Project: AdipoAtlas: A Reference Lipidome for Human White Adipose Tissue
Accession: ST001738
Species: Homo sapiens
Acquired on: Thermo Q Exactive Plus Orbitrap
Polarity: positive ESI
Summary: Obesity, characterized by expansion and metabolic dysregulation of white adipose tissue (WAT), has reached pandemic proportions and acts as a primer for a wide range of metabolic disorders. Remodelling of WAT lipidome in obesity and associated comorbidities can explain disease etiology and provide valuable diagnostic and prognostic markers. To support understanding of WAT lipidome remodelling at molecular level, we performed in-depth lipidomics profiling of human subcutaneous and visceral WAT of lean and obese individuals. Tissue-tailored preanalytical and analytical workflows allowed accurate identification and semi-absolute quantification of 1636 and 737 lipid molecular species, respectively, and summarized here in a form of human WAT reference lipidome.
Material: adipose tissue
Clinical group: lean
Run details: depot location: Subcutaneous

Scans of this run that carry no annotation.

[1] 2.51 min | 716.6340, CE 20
<moz>59.0500 101.0602 133.0860 89.0604 117.0913 309.1331 177.1124 175.1325 457.1836 475.1959 233.1737 57.0344 513.2474 365.1957 115.0756 385.8121 87.0445 503.3034 73.0291 99.0810 291.2172 135.8474 124.0804 135.9769 407.9836 160.1091</moz>
<I>100 91 83 81 67 49 45 40 38 38 27 23 23 21 21 20 19 16 15 14 12 11 11 11 11 10</I>

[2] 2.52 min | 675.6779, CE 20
<moz>59.0500 117.0914 175.1327 233.1743 517.0609 133.0855 404.2475 99.0811 59.9774</moz>
<I>100 81 34 19 17 17 16 14 12</I>

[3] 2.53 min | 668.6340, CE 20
<moz>59.0500 117.0917 199.1326 89.0603 115.0755 570.6345 409.3309 133.0868 496.4123 198.2026 215.1278 67.0674</moz>
<I>100 45 41 33 32 31 30 27 26 25 24 23</I>

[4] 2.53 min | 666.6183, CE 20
<moz>59.0500 117.0915 175.1328 115.0754 233.1747 57.0344 133.0859 101.0967 388.4465 416.1224 118.0944 491.9365 442.6994 89.0603 492.0163 73.0656 113.9039</moz>
<I>100 71 34 23 13 10 10 9 8 7 7 7 6 6 6 6 6</I>

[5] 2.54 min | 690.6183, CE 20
<moz>71.0658 59.0500 117.0914 171.1381 71.0692 175.1327 87.0444 89.0603 73.0291 146.0941 663.4116 133.0861 382.3810 109.0471</moz>
<I>100 24 21 14 13 10 10 9 7 7 6 6 5 5</I>

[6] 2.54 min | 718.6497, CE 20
<moz>184.0724 89.0601 293.1451 634.0737 602.3455 378.9005 216.2339 206.7716 71.1030 104.8608</moz>
<I>100 99 82 79 72 72 71 71 69 66</I>

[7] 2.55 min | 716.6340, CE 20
<moz>59.0501 101.0602 117.0914 89.0601 133.0861 177.1123 309.1335 475.1955 175.1328 115.0759 233.1752 457.1848 87.0448 365.1953 385.8094 513.2567 73.0293 199.1247 408.8717 503.3105 103.0754 415.1791 325.2993 116.0841 157.1226 183.0939 438.1079 449.7542 146.9231</moz>
<I>100 88 51 51 44 36 33 27 22 20 19 18 18 17 16 14 12 12 10 10 9 9 9 9 9 9 8 8 8</I>

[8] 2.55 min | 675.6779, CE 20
<moz>59.0500 117.0913 175.1331 67.8835 532.8990 244.7768 87.0448 344.8044 60.0839 198.0202 526.4265 194.9442 224.9970 204.0927 117.9121 228.0786</moz>
<I>100 75 37 21 21 20 20 20 20 19 19 19 18 18 18 17</I>

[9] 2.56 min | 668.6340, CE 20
<moz>59.0500 117.0913 199.1326 175.1326 89.0606 374.3535 73.0292 383.3100 59.9150</moz>
<I>100 94 81 50 45 41 40 40 33</I>

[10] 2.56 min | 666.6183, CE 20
<moz>59.0500 117.0912 175.1330 233.1757 283.2634 133.0860 57.0344 118.0948 176.1363 87.0448 475.9070 352.8654 115.0760 60.0535 257.9540 141.1608</moz>
<I>100 62 26 16 14 12 11 11 9 7 7 7 6 6 6 6</I>

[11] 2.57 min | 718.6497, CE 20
<moz>71.0672 71.0624 71.0702 184.0734 133.0859 59.0501 688.5386 337.0881 303.6821 177.1114</moz>
<I>100 43 17 12 10 10 10 9 9 8</I>

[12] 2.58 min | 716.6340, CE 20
<moz>59.0501 101.0601 117.0912 133.0858 89.0603 175.1330 177.1124 309.1327 385.8118 57.0344 233.1744 475.1980 115.0758 87.0448 227.2002 617.0872 365.1926 147.8720 73.0289 249.8725 221.8686 175.0971</moz>
<I>100 73 50 39 36 29 22 21 21 17 13 13 12 12 10 10 10 9 9 9 8 8</I>

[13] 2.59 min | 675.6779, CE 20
<moz>59.0501 117.0913 175.1331 115.0755 641.2652 133.0869 307.2550 77.0558 122.9867 247.0779</moz>
<I>100 89 39 21 21 20 20 19 17 17</I>

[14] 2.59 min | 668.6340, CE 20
<moz>59.0502 199.1326 117.0917 412.3120 89.0604 233.1753 553.0412 215.1284 133.0858 113.0604 55.0082 91.9629 459.1921 248.9277 323.9231</moz>
<I>100 79 59 51 43 42 41 38 37 35 35 34 33 32 32</I>

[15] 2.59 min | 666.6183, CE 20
<moz>59.0500 117.0914 175.1328 115.0757 118.0951 57.0345 60.0534 283.2635 233.1755 87.0448 177.1128 99.0806 100.8681 176.1385 441.4142 443.3114 101.9292 158.0599</moz>
<I>100 79 39 15 14 13 11 9 9 9 8 8 8 7 7 7 6 6</I>

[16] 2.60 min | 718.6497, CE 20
<moz>59.0500 184.0737 117.0918 89.0599 352.3784 133.0858 117.1196 386.9095 175.1325 127.8923 212.1606</moz>
<I>100 79 74 67 67 64 64 58 57 53 51</I>

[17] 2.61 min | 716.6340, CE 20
<moz>71.0641 59.0501 101.0603 117.0913 133.0861 175.1331 89.0604 71.0683 233.1751 87.0447 177.1123 115.0757 57.0344 385.8094 73.0291 129.0910 190.1198 309.1339 516.4783 110.9263 162.1834 195.9959 108.0861</moz>
<I>100 68 67 59 35 32 29 25 20 15 13 13 12 12 10 9 9 8 7 7 7 7 7</I>

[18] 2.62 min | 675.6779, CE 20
<moz>59.0500 117.0913 175.1330 176.1360 300.0984 252.9135 63.9238 89.0603 328.2715</moz>
<I>100 77 31 18 17 15 15 13 13</I>

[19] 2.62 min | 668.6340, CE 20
<moz>59.0500 117.0914 133.0861 199.1328 369.2999 227.2010 89.0605 190.1205 561.0535 275.7748 175.8309</moz>
<I>100 81 75 71 63 60 59 46 46 46 38</I>

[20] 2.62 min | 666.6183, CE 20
<moz>59.0501 117.0914 175.1332 233.1746 118.0946 89.0605 283.2631 115.0756 133.0861 57.0344 578.3276 69.9006</moz>
<I>100 65 26 18 15 15 13 12 9 7 7 6</I>

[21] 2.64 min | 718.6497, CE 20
<moz>59.0501 184.0732 89.0605 101.0600 328.8302 170.8352 179.0339 67.0311</moz>
<I>100 69 60 55 49 47 44 41</I>

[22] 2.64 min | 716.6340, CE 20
<moz>59.0500 101.0602 117.0912 133.0858 89.0605 175.1336 385.8108 115.0759 233.1737 73.0294 67.0500 99.0812 628.3592 138.0963 177.1107 175.1159 140.9317 217.1434 68.0959</moz>
<I>100 80 66 46 32 28 17 16 14 14 11 11 11 10 10 10 10 9 9</I>

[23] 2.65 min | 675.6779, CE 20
<moz>59.0501 117.0913 175.1328 118.0945 512.5595 123.0686 430.1404 159.8007 237.7641 178.1390 293.2639 56.0558</moz>
<I>100 99 58 27 26 25 24 23 23 22 21 19</I>

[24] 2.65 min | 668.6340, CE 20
<moz>59.0501 117.0914 199.1332 215.1278 89.0600 362.1549 227.2012 155.8290 56.0441 115.0759 286.1248</moz>
<I>100 78 67 60 40 38 37 34 32 32 31</I>

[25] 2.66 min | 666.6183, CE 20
<moz>59.0500 117.0913 175.1328 233.1752 115.0758 283.2630 89.0604 118.0949 57.0344 133.0859 135.0896 545.3374 118.8490 60.9947</moz>
<I>100 61 37 16 16 12 10 10 10 7 6 5 5 5</I>

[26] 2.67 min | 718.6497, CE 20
<moz>59.0501 89.0606 184.0742 424.6766 405.8507 119.8770</moz>
<I>100 87 84 64 56 55</I>

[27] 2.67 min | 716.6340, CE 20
<moz>59.0500 101.0602 117.0914 133.0859 175.1331 89.0603 385.8123 233.1749 146.0933 87.0446 73.0289 57.0344 177.1118 101.0964 656.6174 131.0887 190.1196 115.0758 109.0757 663.1686 203.1326 92.0639 660.2175 243.8158 393.9300</moz>
<I>100 93 82 35 34 31 24 22 21 15 14 13 13 12 11 11 11 11 11 11 9 9 9 9 9</I>

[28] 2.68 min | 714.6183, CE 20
<moz>283.2628 59.0501 117.0913 89.0602 133.0859 679.5734 177.1124 101.0603 87.0444 304.0394 425.1605 182.1823 195.1863</moz>
<I>100 23 22 21 20 13 10 8 7 7 7 6 6</I>

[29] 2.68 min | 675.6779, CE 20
<moz>71.0645 59.0499 117.0914 175.1327 71.0684 118.0947 115.0756 176.1327 620.1655 422.3066 187.8188 59.9424</moz>
<I>100 36 32 14 14 8 7 7 6 6 6 5</I>

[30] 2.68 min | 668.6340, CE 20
<moz>59.0501 133.0858 117.0912 227.1994 199.1336 233.1750 108.0299 474.3229 84.9861 89.0601 284.0196 104.1046 188.9573</moz>
<I>100 59 51 51 40 36 31 29 28 27 27 25 24</I>

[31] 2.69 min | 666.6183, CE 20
<moz>59.0501 117.0914 175.1332 233.1745 283.2636 115.0760 57.0344 184.0725 176.1348 133.0866 87.0448 460.4708 62.0592</moz>
<I>100 53 32 18 16 15 13 9 7 7 7 6 6</I>

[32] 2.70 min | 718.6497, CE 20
<moz>184.0735 59.0499 133.0862 71.0984 93.0291 101.0602 634.8029</moz>
<I>100 82 80 62 58 57 55</I>

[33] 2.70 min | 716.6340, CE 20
<moz>59.0501 101.0601 117.0913 175.1328 133.0859 89.0603 233.1749 177.1119 87.0446 385.8130 57.0345 73.0293 115.0755 124.0811 203.9982 131.0888 667.3931 159.1014 713.1490 80.0557 234.1476 158.8015</moz>
<I>100 80 63 35 35 28 23 19 17 17 16 14 14 10 10 9 9 9 9 9 8 7</I>

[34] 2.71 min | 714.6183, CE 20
<moz>283.2629 133.0860 413.3077 441.3398 59.0500 89.0603 117.0914 679.5644 101.0604 175.1337 177.1120 82.9087 255.2300 173.9847 73.0293 62.9188</moz>
<I>100 17 14 14 13 13 11 10 6 5 5 5 5 4 4 4</I>

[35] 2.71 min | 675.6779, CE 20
<moz>59.0499 117.0916 175.1328 57.0344 386.9866 373.8880 567.1631 343.1721 233.1758 272.7406 326.9005 125.0400 672.2524 120.0691 53.0588 72.9454</moz>
<I>100 89 28 19 19 17 17 16 16 16 16 16 16 15 14 14</I>

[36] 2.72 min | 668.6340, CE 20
<moz>71.0663 59.0501 71.0613 117.0910 89.0606 199.1326 369.3015 227.2012 412.3124 215.1277 233.1743 222.8793 87.0445 339.9635 585.3458 284.7804 305.0424</moz>
<I>100 33 26 14 14 13 13 12 10 9 9 8 8 8 7 7 6</I>

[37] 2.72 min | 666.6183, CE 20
<moz>59.0500 117.0912 283.2644 175.1325 233.1757 57.0344 133.0856 115.0755 101.0962 89.0604 54.9566 184.0733 337.0060 114.9476 87.0444 51.0117 112.1507</moz>
<I>100 82 35 33 17 12 10 10 10 9 7 7 7 7 7 6 6</I>

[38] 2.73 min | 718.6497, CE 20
<moz>184.0732 59.0500 201.9044 73.0294 66.9234</moz>
<I>100 67 60 55 52</I>

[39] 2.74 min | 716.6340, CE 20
<moz>59.0500 101.0601 117.0914 133.0858 175.1328 385.8112 233.1741 87.0448 89.0602 177.1115 57.0344 101.0968 160.1105 115.0752 283.2619 682.4559 73.0290 103.0753 503.4351 291.2180 153.1018 440.2715</moz>
<I>100 73 57 36 29 28 22 19 19 18 15 11 10 10 10 10 9 9 9 9 9 8</I>

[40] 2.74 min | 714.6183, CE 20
<moz>283.2629 133.0860 441.3376 59.0501 679.5703 413.3057 89.0603 177.1122 117.0913 101.0604 115.0763 87.0441 175.1333 104.0917 146.1658 317.7587 281.7659</moz>
<I>100 18 18 15 14 14 13 8 7 7 4 3 3 3 3 3 3</I>
